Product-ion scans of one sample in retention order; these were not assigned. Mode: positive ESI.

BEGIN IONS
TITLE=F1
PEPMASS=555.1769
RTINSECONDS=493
404.166 100
405.169 22
406.165 10
409.234 2
480.687 2
537.508 2
555.174 74
END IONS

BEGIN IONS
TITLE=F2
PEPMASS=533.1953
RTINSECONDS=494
133.099 5
147.080 5
161.096 80
162.102 13
164.016 7
175.113 30
231.174 100
232.179 23
382.182 51
383.189 10
END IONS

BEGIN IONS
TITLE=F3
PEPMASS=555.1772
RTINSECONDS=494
404.165 100
405.165 27
406.167 5
552.643 4
555.177 55
END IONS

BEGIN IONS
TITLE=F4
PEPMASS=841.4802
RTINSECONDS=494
184.074 100
666.481 38
667.477 10
725.556 61
726.560 36
784.544 12
838.634 11
838.680 20
839.628 12
839.700 14
END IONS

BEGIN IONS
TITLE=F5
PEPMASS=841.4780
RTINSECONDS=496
184.074 100
185.073 11
542.488 13
666.484 34
667.479 9
725.555 59
726.558 23
837.678 8
838.628 16
839.646 10
END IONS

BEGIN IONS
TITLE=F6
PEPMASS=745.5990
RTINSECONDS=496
121.101 5
133.086 4
184.073 100
185.076 5
364.258 10
385.271 44
386.274 7
600.509 5
601.511 7
607.507 4
END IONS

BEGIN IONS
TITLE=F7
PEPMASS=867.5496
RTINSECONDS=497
104.109 6
184.073 18
605.549 18
606.551 7
666.491 8
725.551 23
726.575 10
807.632 5
808.568 6
867.543 100
END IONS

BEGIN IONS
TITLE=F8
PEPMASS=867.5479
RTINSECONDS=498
184.071 15
605.559 11
606.557 16
666.483 15
667.486 13
725.551 24
726.550 10
808.597 17
809.658 8
867.539 100
END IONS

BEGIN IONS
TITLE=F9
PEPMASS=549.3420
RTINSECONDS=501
209.076 3
295.194 4
307.153 3
313.202 6
331.219 3
513.361 4
547.331 2
547.364 2
549.339 100
END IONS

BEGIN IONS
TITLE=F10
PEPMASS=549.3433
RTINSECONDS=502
89.059 6
123.045 12
295.195 25
313.202 23
314.204 6
331.216 20
487.279 6
506.366 6
547.279 6
549.338 100
END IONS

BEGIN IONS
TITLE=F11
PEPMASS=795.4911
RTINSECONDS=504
184.073 100
185.079 6
542.494 4
543.497 4
666.481 7
667.477 3
725.551 17
726.554 9
753.483 4
795.491 34
END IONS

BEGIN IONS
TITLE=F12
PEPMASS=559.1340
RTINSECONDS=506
62.984 2
80.947 3
123.083 2
208.034 3
225.039 2
283.048 2
357.076 3
559.131 100
END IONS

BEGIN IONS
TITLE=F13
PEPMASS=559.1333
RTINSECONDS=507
149.047 5
207.029 4
223.070 8
281.174 5
357.074 8
362.260 6
559.131 100
END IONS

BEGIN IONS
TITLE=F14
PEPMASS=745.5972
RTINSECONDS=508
121.106 3
133.088 4
184.073 100
185.075 5
267.283 2
364.263 12
385.273 27
386.272 4
600.506 3
601.517 2
END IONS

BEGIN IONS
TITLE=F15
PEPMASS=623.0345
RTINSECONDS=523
351.959 10
393.967 9
415.977 11
455.985 13
475.995 13
477.987 30
540.006 84
541.012 7
558.013 25
623.032 100
END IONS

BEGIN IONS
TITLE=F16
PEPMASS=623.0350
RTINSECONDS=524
351.959 10
393.969 18
413.975 10
455.984 9
475.994 14
477.987 31
540.006 80
541.009 11
558.016 29
623.032 100
END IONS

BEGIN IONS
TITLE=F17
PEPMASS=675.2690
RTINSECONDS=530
87.042 6
89.060 7
109.078 6
184.073 20
407.141 33
516.315 6
637.435 8
640.459 5
673.491 5
675.265 100
END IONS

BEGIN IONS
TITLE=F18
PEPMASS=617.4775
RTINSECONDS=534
337.234 14
338.241 13
339.252 10
455.986 28
475.994 16
477.988 24
540.005 100
558.018 37
615.459 49
617.472 100
END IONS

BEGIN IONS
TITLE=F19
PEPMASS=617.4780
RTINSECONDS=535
264.271 14
339.246 19
413.976 13
455.988 23
476.004 18
477.986 27
540.006 98
558.012 40
615.462 75
617.475 100
END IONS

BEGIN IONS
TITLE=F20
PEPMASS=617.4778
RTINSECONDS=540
264.268 13
339.249 17
393.970 13
413.971 11
415.972 11
475.998 11
477.987 20
540.008 55
558.016 18
617.474 100
END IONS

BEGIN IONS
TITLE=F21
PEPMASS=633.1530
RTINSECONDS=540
184.079 1
300.065 1
355.073 1
356.071 4
357.066 4
358.071 1
373.100 2
595.178 1
631.455 1
633.148 100
END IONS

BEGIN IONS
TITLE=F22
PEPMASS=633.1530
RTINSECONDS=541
223.063 2
225.064 1
283.047 1
287.005 2
301.062 2
355.066 2
356.067 3
357.067 4
358.067 2
633.149 100
END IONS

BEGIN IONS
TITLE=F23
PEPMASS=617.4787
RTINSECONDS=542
264.269 12
337.233 22
339.250 38
393.968 10
415.969 10
475.993 8
477.989 20
540.005 54
558.015 16
617.473 100
END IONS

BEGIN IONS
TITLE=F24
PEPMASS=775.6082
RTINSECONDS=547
146.981 6
184.073 100
185.077 7
573.483 4
595.468 11
596.474 4
719.461 14
720.462 4
729.483 3
772.522 3
END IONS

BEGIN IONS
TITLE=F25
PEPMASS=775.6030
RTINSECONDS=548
184.074 100
185.076 5
595.469 7
635.542 6
719.459 16
772.528 18
772.618 9
773.527 10
773.646 13
775.602 6
END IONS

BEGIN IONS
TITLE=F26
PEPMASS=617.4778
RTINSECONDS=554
337.233 20
339.252 32
393.968 19
415.973 15
455.984 21
475.984 13
477.989 22
540.002 95
558.015 29
617.475 100
END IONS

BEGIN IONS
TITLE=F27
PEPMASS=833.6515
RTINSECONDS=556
146.982 24
184.073 100
646.487 54
647.494 25
770.480 51
771.480 23
774.577 18
829.550 56
830.557 34
833.650 24
END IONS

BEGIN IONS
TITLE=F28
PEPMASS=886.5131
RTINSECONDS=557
89.059 7
146.984 8
623.511 11
645.480 9
769.475 26
770.480 7
828.550 100
829.560 38
830.555 22
886.513 20
END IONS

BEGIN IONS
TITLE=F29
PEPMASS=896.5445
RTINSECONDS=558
184.074 12
275.971 11
478.329 15
645.488 13
769.482 39
770.493 15
778.531 16
828.544 100
829.556 69
836.674 11
END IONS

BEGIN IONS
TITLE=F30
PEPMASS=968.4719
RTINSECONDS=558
146.981 8
184.072 8
324.997 7
769.484 15
770.484 8
804.554 8
806.558 12
828.548 100
829.557 42
830.554 15
END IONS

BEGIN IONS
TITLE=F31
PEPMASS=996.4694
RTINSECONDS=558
117.091 5
645.479 7
769.479 16
770.496 6
806.569 7
828.546 100
829.544 33
830.565 10
831.571 15
834.687 5
END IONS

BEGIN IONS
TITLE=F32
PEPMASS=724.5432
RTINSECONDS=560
133.085 15
184.073 100
361.272 16
540.475 73
541.478 15
542.491 17
664.465 69
665.471 31
666.473 19
668.500 15
END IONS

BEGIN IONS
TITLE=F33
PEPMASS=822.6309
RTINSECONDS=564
86.097 7
146.981 6
184.073 100
185.078 4
305.977 15
306.982 5
623.504 4
640.593 4
645.483 30
769.479 30
END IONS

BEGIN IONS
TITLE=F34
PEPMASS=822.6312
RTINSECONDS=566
86.097 6
146.982 7
184.072 100
185.077 9
305.980 16
623.500 8
645.482 25
760.537 5
764.596 9
769.473 25
END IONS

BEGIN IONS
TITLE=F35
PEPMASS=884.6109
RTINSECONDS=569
133.086 3
184.073 2
283.016 2
285.999 1
623.504 1
769.472 2
770.488 2
828.552 7
829.544 3
884.605 100
END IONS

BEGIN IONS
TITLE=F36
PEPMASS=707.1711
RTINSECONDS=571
86.096 3
125.001 2
133.083 1
184.073 100
185.076 14
186.077 5
356.070 2
357.066 1
431.081 1
707.166 60
END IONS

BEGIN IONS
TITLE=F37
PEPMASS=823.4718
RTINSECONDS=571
146.980 5
184.073 100
185.076 7
305.984 12
640.600 4
645.485 22
646.493 6
764.587 6
769.474 25
823.464 8
END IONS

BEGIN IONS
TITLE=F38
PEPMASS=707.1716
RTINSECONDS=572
125.001 3
184.073 100
185.076 15
186.077 5
223.066 2
357.065 2
361.022 2
431.082 2
705.586 2
707.167 59
END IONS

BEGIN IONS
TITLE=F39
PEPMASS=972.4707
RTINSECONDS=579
86.097 6
184.070 6
745.481 20
746.481 9
804.551 100
805.554 47
806.574 11
810.590 6
828.543 5
833.652 8
END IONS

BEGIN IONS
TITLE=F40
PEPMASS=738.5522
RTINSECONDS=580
101.060 7
177.117 8
184.073 30
203.176 6
361.276 17
378.277 7
601.516 11
680.499 9
681.491 9
738.551 100
END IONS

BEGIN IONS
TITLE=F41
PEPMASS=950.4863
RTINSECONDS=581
184.073 100
305.981 15
782.567 88
783.568 25
784.580 19
804.550 46
805.556 39
806.556 15
810.600 14
904.472 22
END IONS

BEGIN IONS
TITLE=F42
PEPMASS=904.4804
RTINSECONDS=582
86.097 18
184.071 21
283.016 10
305.980 100
306.984 12
307.984 8
602.254 14
802.533 8
804.544 8
904.474 98
END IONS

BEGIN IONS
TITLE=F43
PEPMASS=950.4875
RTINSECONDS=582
184.073 100
305.977 8
745.467 14
782.565 74
783.577 31
804.555 38
805.562 24
806.550 11
810.601 11
904.487 11
END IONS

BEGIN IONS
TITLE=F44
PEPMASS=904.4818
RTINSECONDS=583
86.097 5
104.107 6
184.076 12
303.987 5
305.980 100
306.982 12
602.255 13
603.260 4
834.653 4
904.471 73
END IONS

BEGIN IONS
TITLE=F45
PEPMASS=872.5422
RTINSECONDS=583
184.073 24
526.329 9
621.481 20
622.488 10
745.478 42
746.479 19
747.477 7
804.550 100
805.550 62
806.551 16
END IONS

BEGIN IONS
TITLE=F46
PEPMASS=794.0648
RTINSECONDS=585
184.073 100
185.076 10
186.078 6
651.531 17
652.540 11
653.548 7
782.565 15
783.577 8
790.621 35
791.632 11
END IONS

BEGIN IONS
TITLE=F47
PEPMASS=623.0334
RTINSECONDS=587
393.971 9
413.975 7
415.969 7
455.983 9
475.995 8
477.988 16
540.006 66
541.005 6
558.015 17
623.029 100
END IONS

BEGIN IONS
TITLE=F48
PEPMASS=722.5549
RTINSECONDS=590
184.072 100
337.273 7
338.278 5
363.292 9
540.476 12
541.482 6
664.470 7
665.462 8
685.429 4
722.553 72
END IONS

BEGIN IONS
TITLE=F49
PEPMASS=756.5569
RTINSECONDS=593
86.096 3
89.060 4
133.087 4
146.982 13
184.073 100
571.470 9
572.478 4
695.456 14
754.534 12
756.551 8
END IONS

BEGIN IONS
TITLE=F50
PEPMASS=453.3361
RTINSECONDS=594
125.020 6
165.088 5
187.035 100
188.039 24
221.111 5
237.107 4
279.125 5
311.196 4
451.212 4
453.332 27
END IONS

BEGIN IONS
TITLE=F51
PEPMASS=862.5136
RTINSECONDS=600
184.072 32
605.547 7
621.478 21
745.470 28
746.474 10
804.550 100
805.562 56
806.556 12
860.606 14
862.503 16
END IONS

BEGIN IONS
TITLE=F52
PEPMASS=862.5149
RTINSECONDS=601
184.073 24
599.504 8
621.492 22
745.472 44
746.505 9
804.548 100
805.554 59
806.555 15
860.610 8
862.507 13
END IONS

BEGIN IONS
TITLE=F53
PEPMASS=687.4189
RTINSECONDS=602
104.108 4
184.073 94
267.128 3
311.176 3
685.437 32
685.595 6
687.412 100
END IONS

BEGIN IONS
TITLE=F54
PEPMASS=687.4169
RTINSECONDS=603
86.095 6
184.074 100
185.076 7
295.159 4
375.245 4
614.384 4
685.378 6
685.434 27
685.579 6
687.415 70
END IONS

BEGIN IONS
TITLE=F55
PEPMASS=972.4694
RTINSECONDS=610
86.095 8
184.073 16
745.480 19
804.548 100
805.558 60
806.548 10
808.584 13
809.577 7
810.600 7
830.555 16
END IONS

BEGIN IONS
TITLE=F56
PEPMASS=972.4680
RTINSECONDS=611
184.073 12
295.147 6
745.483 24
804.546 100
805.552 67
806.562 18
808.578 18
810.596 8
830.570 14
831.573 11
END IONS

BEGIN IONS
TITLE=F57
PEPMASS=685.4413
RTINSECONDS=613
123.041 11
184.072 100
349.184 6
367.171 8
683.615 7
END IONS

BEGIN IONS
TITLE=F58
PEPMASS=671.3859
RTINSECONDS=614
184.073 10
249.142 3
325.166 3
338.343 5
338.867 3
669.369 4
669.595 5
671.382 100
END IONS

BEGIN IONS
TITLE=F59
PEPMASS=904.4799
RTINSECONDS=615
184.074 33
305.982 100
306.975 9
602.243 6
603.256 9
732.550 19
733.556 11
754.530 9
802.563 5
904.473 58
END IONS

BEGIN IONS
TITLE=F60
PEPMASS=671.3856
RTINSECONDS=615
184.073 5
193.129 5
309.168 5
311.143 5
323.142 6
383.163 5
501.211 5
613.556 5
669.567 5
671.382 100
END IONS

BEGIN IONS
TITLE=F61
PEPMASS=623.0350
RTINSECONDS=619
331.955 9
393.969 16
415.969 12
455.988 16
475.988 11
477.988 32
540.005 77
541.003 8
558.015 20
623.028 100
END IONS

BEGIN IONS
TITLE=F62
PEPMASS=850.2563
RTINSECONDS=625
223.063 16
299.061 15
341.019 16
355.070 100
356.068 39
357.064 22
371.099 60
372.101 28
429.088 34
430.089 18
END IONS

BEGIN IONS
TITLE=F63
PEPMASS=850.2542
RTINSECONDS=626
223.063 26
281.050 19
299.059 17
355.069 100
356.072 32
359.028 18
371.100 68
372.100 23
429.087 26
445.120 18
END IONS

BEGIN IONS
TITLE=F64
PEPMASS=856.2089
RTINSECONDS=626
184.072 15
305.981 58
343.014 16
355.071 42
357.068 21
358.071 17
372.100 19
373.101 25
854.453 44
856.202 100
END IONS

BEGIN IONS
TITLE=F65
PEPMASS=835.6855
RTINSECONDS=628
133.090 10
146.977 7
159.133 6
184.071 100
222.151 9
649.531 8
772.498 7
831.569 11
832.573 8
835.681 15
END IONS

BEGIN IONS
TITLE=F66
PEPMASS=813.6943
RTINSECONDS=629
124.999 2
184.073 100
185.076 17
186.079 5
264.268 6
355.068 2
794.682 2
809.587 13
810.584 7
811.582 3
END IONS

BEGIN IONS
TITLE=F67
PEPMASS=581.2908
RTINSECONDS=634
237.109 7
266.284 30
267.287 14
284.293 7
312.325 12
452.361 100
453.363 34
454.368 7
560.588 5
562.580 6
END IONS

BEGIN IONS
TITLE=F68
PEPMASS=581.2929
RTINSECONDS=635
184.073 9
266.283 51
267.118 12
267.287 12
312.326 11
313.329 9
452.362 100
453.366 27
578.583 9
581.293 8
END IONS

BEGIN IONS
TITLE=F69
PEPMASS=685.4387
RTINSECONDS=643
123.079 6
179.068 7
184.071 26
351.176 9
557.483 6
625.316 7
634.737 6
682.353 6
683.627 10
685.434 100
END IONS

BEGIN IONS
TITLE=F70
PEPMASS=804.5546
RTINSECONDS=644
86.097 3
146.981 9
184.072 100
185.077 5
599.498 4
621.482 18
622.486 7
745.475 11
746.473 6
804.548 16
END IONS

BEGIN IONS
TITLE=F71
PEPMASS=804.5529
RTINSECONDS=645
86.097 5
146.981 8
184.072 100
185.076 4
599.500 4
621.484 26
622.487 9
745.471 21
746.481 8
804.546 21
END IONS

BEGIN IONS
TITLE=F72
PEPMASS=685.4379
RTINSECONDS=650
179.103 6
184.073 17
238.117 7
267.106 6
381.199 7
481.208 6
561.506 6
683.552 9
683.637 7
685.430 100
END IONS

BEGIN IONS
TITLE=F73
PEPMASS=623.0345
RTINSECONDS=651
393.973 8
413.971 9
415.969 9
455.981 16
457.974 8
477.983 18
540.006 66
541.013 11
558.015 26
623.026 100
END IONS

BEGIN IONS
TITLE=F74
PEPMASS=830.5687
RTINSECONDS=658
86.097 11
146.982 21
184.072 10
391.209 8
647.497 75
648.507 32
649.507 12
771.485 62
772.505 25
830.561 100
END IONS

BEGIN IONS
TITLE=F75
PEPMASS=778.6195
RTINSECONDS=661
184.072 100
185.075 3
236.238 3
251.126 3
351.181 2
404.971 2
597.477 4
639.494 4
735.002 3
778.608 32
END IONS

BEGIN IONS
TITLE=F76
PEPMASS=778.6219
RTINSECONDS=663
146.981 3
184.072 100
185.079 4
315.100 2
359.145 2
437.216 2
597.468 2
633.516 2
639.483 5
721.472 3
END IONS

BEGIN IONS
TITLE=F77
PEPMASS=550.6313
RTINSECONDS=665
83.087 6
123.041 5
209.074 5
253.111 5
265.104 9
277.134 6
331.167 5
347.178 6
493.222 6
550.626 100
END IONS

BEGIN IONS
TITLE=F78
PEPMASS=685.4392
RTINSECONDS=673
685.430 100
END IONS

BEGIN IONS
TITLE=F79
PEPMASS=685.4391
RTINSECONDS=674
685.429 100
END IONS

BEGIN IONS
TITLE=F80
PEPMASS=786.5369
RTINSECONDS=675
122.095 29
124.086 84
184.072 100
185.075 8
495.257 7
551.322 25
607.387 30
608.388 11
663.449 24
664.446 11
END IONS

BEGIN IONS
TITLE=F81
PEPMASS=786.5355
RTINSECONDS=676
122.095 37
124.086 100
125.088 11
184.071 71
551.323 19
552.330 11
607.387 32
608.388 13
663.450 24
664.452 12
END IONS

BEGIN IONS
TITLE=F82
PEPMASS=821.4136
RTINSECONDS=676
146.979 5
403.202 6
571.464 8
685.432 100
686.439 47
687.443 7
754.524 30
755.538 16
756.528 8
764.586 5
END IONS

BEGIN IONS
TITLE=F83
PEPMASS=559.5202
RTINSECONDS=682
80.947 6
323.149 6
469.276 7
501.434 5
519.245 5
557.420 7
557.489 6
559.513 100
END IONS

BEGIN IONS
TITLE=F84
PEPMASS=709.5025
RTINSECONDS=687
184.072 5
226.951 4
293.139 5
315.190 5
641.504 100
642.508 37
643.517 11
706.509 4
707.160 6
707.469 8
END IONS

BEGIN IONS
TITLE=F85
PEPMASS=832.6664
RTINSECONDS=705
146.981 14
184.075 9
195.098 4
311.143 5
647.493 21
648.491 5
771.483 27
772.486 10
830.562 43
832.654 100
END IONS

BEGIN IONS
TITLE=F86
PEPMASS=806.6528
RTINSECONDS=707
158.963 3
184.072 41
209.075 5
621.478 13
622.483 4
670.621 3
745.466 6
746.458 4
804.549 22
806.643 100
END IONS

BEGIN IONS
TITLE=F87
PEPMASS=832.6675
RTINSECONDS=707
146.981 42
423.242 14
647.489 71
648.505 44
771.484 92
772.495 30
829.688 14
829.769 14
830.558 100
END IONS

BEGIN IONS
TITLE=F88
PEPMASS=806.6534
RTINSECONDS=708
86.094 12
146.982 23
184.072 100
226.948 17
599.497 14
621.476 36
622.485 16
670.602 13
745.467 51
804.539 45
END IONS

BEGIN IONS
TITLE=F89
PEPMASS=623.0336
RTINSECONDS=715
413.975 14
415.966 12
475.996 13
477.983 21
478.990 13
539.998 61
541.006 14
558.005 23
559.010 16
623.025 100
END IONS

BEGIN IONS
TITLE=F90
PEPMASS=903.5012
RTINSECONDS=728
226.949 15
283.016 24
286.988 42
362.921 12
430.911 13
780.548 8
831.577 11
833.653 8
835.662 14
903.490 100
END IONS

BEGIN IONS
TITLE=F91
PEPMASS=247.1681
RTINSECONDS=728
66.035 5
83.061 8
107.060 10
124.086 100
125.089 5
148.086 17
149.090 2
165.113 3
END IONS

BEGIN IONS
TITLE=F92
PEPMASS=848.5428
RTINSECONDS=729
146.982 8
226.950 8
597.482 13
598.486 5
711.534 5
721.473 27
722.478 13
780.546 100
781.550 46
782.548 12
END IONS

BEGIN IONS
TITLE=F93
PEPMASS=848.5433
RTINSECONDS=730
90.978 6
146.982 13
226.953 8
597.485 16
711.539 6
721.477 32
722.472 8
780.551 100
781.553 50
782.550 16
END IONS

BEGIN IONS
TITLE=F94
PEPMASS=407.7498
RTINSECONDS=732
86.097 77
125.001 45
163.016 43
184.074 100
185.010 40
187.007 34
189.007 31
334.170 38
335.163 49
337.164 36
END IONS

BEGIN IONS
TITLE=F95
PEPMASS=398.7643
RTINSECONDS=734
86.097 13
115.962 9
125.000 6
163.015 11
295.198 11
313.205 9
319.194 86
320.198 14
337.204 100
338.208 15
END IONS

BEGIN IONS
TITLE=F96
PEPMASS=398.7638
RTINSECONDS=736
86.096 16
115.963 9
163.013 14
214.920 20
295.196 17
319.194 82
320.196 16
331.215 10
337.205 100
338.208 21
END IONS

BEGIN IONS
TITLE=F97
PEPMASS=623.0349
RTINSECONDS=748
393.972 15
413.976 11
415.974 10
455.985 13
475.995 16
477.989 30
540.006 91
541.009 10
558.016 29
623.032 100
END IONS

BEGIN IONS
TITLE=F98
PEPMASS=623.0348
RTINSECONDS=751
393.972 16
413.979 10
415.970 8
455.988 11
475.995 14
477.991 29
540.006 84
541.011 8
558.017 22
623.032 100
END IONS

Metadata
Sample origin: Homo sapiens
Mass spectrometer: maXis
Sample: material: blood serum; clinical group: inflammatory bowel disease
Data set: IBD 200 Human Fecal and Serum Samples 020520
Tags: human, fecal, IBD
Accession: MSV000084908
